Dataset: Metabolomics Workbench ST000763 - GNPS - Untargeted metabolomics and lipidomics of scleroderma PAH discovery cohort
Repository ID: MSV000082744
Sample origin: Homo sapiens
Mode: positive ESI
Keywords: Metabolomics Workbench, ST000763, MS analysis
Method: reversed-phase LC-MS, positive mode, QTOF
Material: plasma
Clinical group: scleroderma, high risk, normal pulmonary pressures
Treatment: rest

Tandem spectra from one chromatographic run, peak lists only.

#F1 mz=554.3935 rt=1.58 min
**MAJOR [25-100%]** 496.341
**MODERATE [5-25%]** 184.073, 478.330, 554.396

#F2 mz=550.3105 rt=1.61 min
**MAJOR [25-100%]** 119.086, 184.073, 533.291
**MODERATE [5-25%]** 133.066, 237.164, 279.121, 297.134, 309.129, 413.198, 437.200, 494.247, 509.115, 533.793
**MINOR [0-5%]** 399.222, 507.261

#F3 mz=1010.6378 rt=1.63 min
**MAJOR [25-100%]** 518.322, 1010.643
**MODERATE [5-25%]** 496.338, 544.338
**MINOR [0-5%]** 459.245, 519.324, 811.489

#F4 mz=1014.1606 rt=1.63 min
**MAJOR [25-100%]** 459.250, 518.320, 519.325, 1014.155
**MODERATE [5-25%]** 460.249, 544.345
**MINOR [0-5%]** 496.336

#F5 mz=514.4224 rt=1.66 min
**MAJOR [25-100%]** 514.425
**MODERATE [5-25%]** 100.113, 133.086, 327.201, 328.206, 329.209, 433.371, 458.161, 469.392, 497.401
**MINOR [0-5%]** 89.061, 119.086, 177.112, 415.213, 415.360, 443.390, 461.397, 479.408

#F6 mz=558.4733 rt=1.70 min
**MAJOR [25-100%]** 281.247, 317.268, 523.435, 541.446, 558.465
**MODERATE [5-25%]** 189.164, 207.174, 225.185, 245.227, 263.236, 299.259, 505.423

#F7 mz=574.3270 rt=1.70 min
**MAJOR [25-100%]** 119.086, 557.292, 574.321
**MODERATE [5-25%]** 184.074, 271.134, 289.149, 421.202, 423.219

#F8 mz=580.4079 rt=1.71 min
**MAJOR [25-100%]** 522.356
**MODERATE [5-25%]** 184.073, 504.345, 580.407

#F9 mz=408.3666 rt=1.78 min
**MAJOR [25-100%]** 149.023, 391.290, 408.371
**MODERATE [5-25%]** 167.035, 195.121, 251.054, 261.155, 279.150, 326.216
**MINOR [0-5%]** 177.113, 363.319

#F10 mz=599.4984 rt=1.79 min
**MAJOR [25-100%]** 319.195, 599.494
**MODERATE [5-25%]** 59.063

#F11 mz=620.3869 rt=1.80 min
**MAJOR [25-100%]** 184.074, 465.177, 560.298
**MODERATE [5-25%]** 88.115, 104.109, 213.050, 319.196, 445.206, 501.224, 504.276, 557.422, 560.357, 560.375, 561.293, 585.446, 602.480, 603.269, 603.302

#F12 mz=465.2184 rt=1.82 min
**MAJOR [25-100%]** 220.125, 235.150, 237.164, 331.148
**MODERATE [5-25%]** 119.086, 197.073, 213.052, 223.149, 259.012, 281.110, 299.124, 313.139, 448.350, 465.223
**MINOR [0-5%]** 223.173, 225.067, 429.339, 430.338

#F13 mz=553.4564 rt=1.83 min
**MAJOR [25-100%]** 88.111, 553.451
**MODERATE [5-25%]** 59.064, 89.116, 410.277, 419.180, 475.376, 493.322, 510.274, 517.412, 517.458, 517.494, 518.391, 518.436, 535.402, 536.398
**MINOR [0-5%]** 493.297, 493.351

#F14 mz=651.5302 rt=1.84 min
**MAJOR [25-100%]** 651.531
**MODERATE [5-25%]** 59.062, 595.261
**MINOR [0-5%]** 120.100, 163.113, 184.074, 219.177, 261.111, 325.210, 349.208, 371.250, 468.171, 510.353, 578.282, 633.443, 633.469, 634.392, 634.489

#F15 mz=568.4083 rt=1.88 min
**MAJOR [25-100%]** 510.356
**MODERATE [5-25%]** 184.073, 492.345, 568.409

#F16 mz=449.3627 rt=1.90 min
**MAJOR [25-100%]** 431.346, 449.360
**MODERATE [5-25%]** 59.062, 389.339, 403.362, 413.343
**MINOR [0-5%]** 95.083, 121.100, 145.099, 147.114, 175.144, 229.202, 283.145, 305.246, 319.273, 333.288, 350.336, 395.323

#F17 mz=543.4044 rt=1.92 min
**MAJOR [25-100%]** 543.401
**MODERATE [5-25%]** 487.161
**MINOR [0-5%]** 281.250, 483.204, 525.398

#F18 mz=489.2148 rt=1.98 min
**MAJOR [25-100%]** 321.029, 377.091, 433.155, 489.217
**MODERATE [5-25%]** 147.020

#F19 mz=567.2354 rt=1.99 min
**MAJOR [25-100%]** 567.238
**MODERATE [5-25%]** 59.065, 465.170, 466.186, 526.252
**MINOR [0-5%]** 213.054, 377.349, 504.402, 505.138, 507.219, 507.328, 509.401, 522.256, 522.416, 526.227, 532.449, 549.443, 550.462

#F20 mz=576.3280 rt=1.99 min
**MAJOR [25-100%]** 119.086, 531.275, 576.329
**MODERATE [5-25%]** 88.113, 133.065, 263.128, 307.118, 397.202, 411.182

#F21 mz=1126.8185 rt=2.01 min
**MAJOR [25-100%]** 532.339, 1126.827
**MODERATE [5-25%]** 533.341
**MINOR [0-5%]** 530.363

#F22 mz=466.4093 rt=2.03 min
**MAJOR [25-100%]** 403.358, 413.340, 431.352, 449.362
**MODERATE [5-25%]** 239.150, 279.231, 385.348, 389.340, 395.339
**MINOR [0-5%]** 305.250, 319.265

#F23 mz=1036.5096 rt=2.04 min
**MAJOR [25-100%]** 531.274, 548.300, 1036.509
**MODERATE [5-25%]** 397.201

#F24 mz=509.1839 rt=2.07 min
**MAJOR [25-100%]** 509.184
**MODERATE [5-25%]** 223.052, 380.100, 435.158, 436.166, 453.125, 492.225
**MINOR [0-5%]** 104.107, 175.014, 184.073, 279.112, 321.028, 323.037, 324.039, 335.176, 378.097, 397.054, 397.068

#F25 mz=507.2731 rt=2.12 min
**MAJOR [25-100%]** 377.091, 378.096, 434.158, 490.220
**MODERATE [5-25%]** 147.021, 321.029, 322.033, 433.155

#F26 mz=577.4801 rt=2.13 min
**MAJOR [25-100%]** 119.086, 532.278
**MODERATE [5-25%]** 120.089, 133.065, 263.128, 264.132, 397.202, 398.204, 412.185, 531.276
**MINOR [0-5%]** 88.113, 577.489

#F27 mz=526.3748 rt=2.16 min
**MAJOR [25-100%]** 184.074, 509.185, 526.377
**MODERATE [5-25%]** 185.076, 186.078, 453.124
**MINOR [0-5%]** 327.200

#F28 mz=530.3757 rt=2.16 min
**MAJOR [25-100%]** 471.295, 530.377
**MODERATE [5-25%]** 341.305
**MINOR [0-5%]** 274.275, 347.312

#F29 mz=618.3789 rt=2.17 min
**MAJOR [25-100%]** 88.114, 618.380
**MODERATE [5-25%]** 558.444
**MINOR [0-5%]** 340.255

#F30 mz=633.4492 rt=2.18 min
**MAJOR [25-100%]** 573.417, 633.455
**MINOR [0-5%]** 377.196

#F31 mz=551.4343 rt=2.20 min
**MAJOR [25-100%]** 295.195, 534.290, 551.436
**MODERATE [5-25%]** 119.085
**MINOR [0-5%]** 120.089

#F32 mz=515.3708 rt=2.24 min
**MAJOR [25-100%]** 265.176, 515.371
**MODERATE [5-25%]** 247.166, 273.183, 291.193
**MINOR [0-5%]** 101.108, 237.142, 293.211

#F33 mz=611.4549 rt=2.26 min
**MAJOR [25-100%]** 524.370
**MODERATE [5-25%]** 184.073, 506.363, 551.434, 558.461, 576.467, 594.480
**MINOR [0-5%]** 295.195

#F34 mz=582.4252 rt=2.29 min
**MAJOR [25-100%]** 524.372
**MODERATE [5-25%]** 184.073, 506.361, 582.424

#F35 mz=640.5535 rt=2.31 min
**MAJOR [25-100%]** 640.550
**MODERATE [5-25%]** 279.234, 559.475, 577.485, 595.496
**MINOR [0-5%]** 250.178, 263.234, 297.242, 315.254, 391.360, 405.380, 435.349, 489.181, 524.362, 580.285, 605.516, 623.260, 623.306

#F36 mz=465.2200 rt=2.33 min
**MAJOR [25-100%]** 235.147, 331.147
**MODERATE [5-25%]** 220.124, 223.148, 225.070, 237.161, 251.142, 281.103, 313.140, 429.373, 448.354
**MINOR [0-5%]** 119.087, 131.088, 361.204

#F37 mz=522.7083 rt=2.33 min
**MAJOR [25-100%]** 132.142, 184.073, 277.178, 459.204, 468.388, 469.396, 487.407, 504.417, 505.418
**MODERATE [5-25%]** 109.099, 277.205, 392.369, 486.409, 487.374

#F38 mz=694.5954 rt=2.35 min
**MAJOR [25-100%]** 579.533, 634.440, 694.597
**MODERATE [5-25%]** 100.112, 184.072, 633.436

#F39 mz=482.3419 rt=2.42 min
**MAJOR [25-100%]** 341.306, 464.315
**MODERATE [5-25%]** 310.311, 331.147, 421.269
**MINOR [0-5%]** 235.149

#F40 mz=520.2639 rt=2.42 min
**MAJOR [25-100%]** 321.029, 377.091, 433.153, 503.233, 520.267
**MODERATE [5-25%]** 147.021, 240.165, 335.177, 447.167, 485.389, 502.338, 503.410
**MINOR [0-5%]** 184.077, 223.046, 461.254, 467.389

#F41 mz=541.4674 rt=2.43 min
**MAJOR [25-100%]** 133.086, 327.201, 328.206, 506.428, 524.428
**MODERATE [5-25%]** 89.061, 90.064, 134.090, 177.111, 178.113, 245.150, 261.144, 284.182, 319.224, 470.408, 483.329, 488.418, 505.426

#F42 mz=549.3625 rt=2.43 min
**MAJOR [25-100%]** 532.279, 549.361
**MODERATE [5-25%]** 119.086, 120.089, 133.065, 398.206, 490.288
**MINOR [0-5%]** 263.129, 412.184

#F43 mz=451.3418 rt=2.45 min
**MAJOR [25-100%]** 59.063, 415.355, 433.368, 434.149, 451.344
**MODERATE [5-25%]** 60.082, 309.215, 331.205, 387.368, 391.161, 405.357, 405.383
**MINOR [0-5%]** 60.066, 368.163, 415.315

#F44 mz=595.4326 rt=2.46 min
**MAJOR [25-100%]** 595.435
**MODERATE [5-25%]** 316.203, 559.471, 560.477, 577.481
**MINOR [0-5%]** 277.213, 279.232, 375.366, 391.361, 405.375, 435.350, 463.385, 541.463, 578.482, 578.504

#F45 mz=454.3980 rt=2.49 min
**MAJOR [25-100%]** 240.151, 241.154, 413.266, 437.370, 454.401
**MODERATE [5-25%]** 89.061, 239.148, 391.354, 401.339, 419.328, 419.348
**MINOR [0-5%]** 133.085, 134.087, 178.120, 301.140

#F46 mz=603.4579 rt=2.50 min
**MAJOR [25-100%]** 321.208, 603.467
**MODERATE [5-25%]** 323.279
**MINOR [0-5%]** 322.262, 585.494

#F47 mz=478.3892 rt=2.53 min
**MAJOR [25-100%]** 88.113, 478.390
**MINOR [0-5%]** 418.184

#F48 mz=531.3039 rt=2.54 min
**MAJOR [25-100%]** 119.086
**MODERATE [5-25%]** 133.065, 235.149, 263.128, 307.117, 397.202, 411.180
**MINOR [0-5%]** 243.103

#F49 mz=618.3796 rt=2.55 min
**MAJOR [25-100%]** 88.113, 618.378
**MODERATE [5-25%]** 531.274
**MINOR [0-5%]** 119.086, 339.245, 340.255

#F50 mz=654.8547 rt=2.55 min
**MAJOR [25-100%]** 581.243, 582.246, 637.306, 638.310
**MODERATE [5-25%]** 525.181, 526.184
**MINOR [0-5%]** 337.023, 393.087

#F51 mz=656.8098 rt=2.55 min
**MAJOR [25-100%]** 581.243, 583.252, 637.305, 639.312, 640.311, 656.808
**MODERATE [5-25%]** 525.181, 527.188, 582.246, 584.252, 638.307, 654.335

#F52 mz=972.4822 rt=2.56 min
**MAJOR [25-100%]** 637.305, 654.332
**MODERATE [5-25%]** 581.243, 638.310, 972.482

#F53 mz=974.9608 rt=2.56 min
**MAJOR [25-100%]** 637.304, 659.285, 974.958
**MODERATE [5-25%]** 581.236, 638.305, 639.308, 654.331, 660.287

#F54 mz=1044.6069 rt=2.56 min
**MAJOR [25-100%]** 637.305, 654.332
**MODERATE [5-25%]** 391.285, 408.369, 581.245, 1044.606
**MINOR [0-5%]** 391.342

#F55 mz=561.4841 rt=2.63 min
**MAJOR [25-100%]** 561.483
**MODERATE [5-25%]** 543.482
**MINOR [0-5%]** 59.062, 146.984, 319.227, 391.359, 417.298, 419.382, 449.383, 501.262, 501.338, 502.293, 525.460, 543.408

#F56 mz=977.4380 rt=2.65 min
**MAJOR [25-100%]** 659.288, 977.438
**MODERATE [5-25%]** 660.266

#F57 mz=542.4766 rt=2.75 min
**MAJOR [25-100%]** 199.169, 217.181, 461.432, 471.413, 489.426, 507.439, 525.444, 542.471
**MODERATE [5-25%]** 88.115, 163.146, 181.158, 245.226, 263.233, 453.418, 479.449, 497.412, 507.321, 507.351

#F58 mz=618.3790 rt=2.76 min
**MAJOR [25-100%]** 88.113, 618.377
**MINOR [0-5%]** 531.272

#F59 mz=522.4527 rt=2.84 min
**MAJOR [25-100%]** 469.401, 487.413, 505.426, 522.449
**MODERATE [5-25%]** 184.073, 215.182, 403.345, 504.362, 504.410
**MINOR [0-5%]** 132.134, 132.145, 293.248, 345.280, 357.280, 393.292, 451.396

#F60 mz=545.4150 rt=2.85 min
**MAJOR [25-100%]** 545.417
**MODERATE [5-25%]** 229.003, 435.169, 527.410
**MINOR [0-5%]** 131.028, 183.041, 265.180, 295.230, 321.237, 379.108, 445.329, 462.239
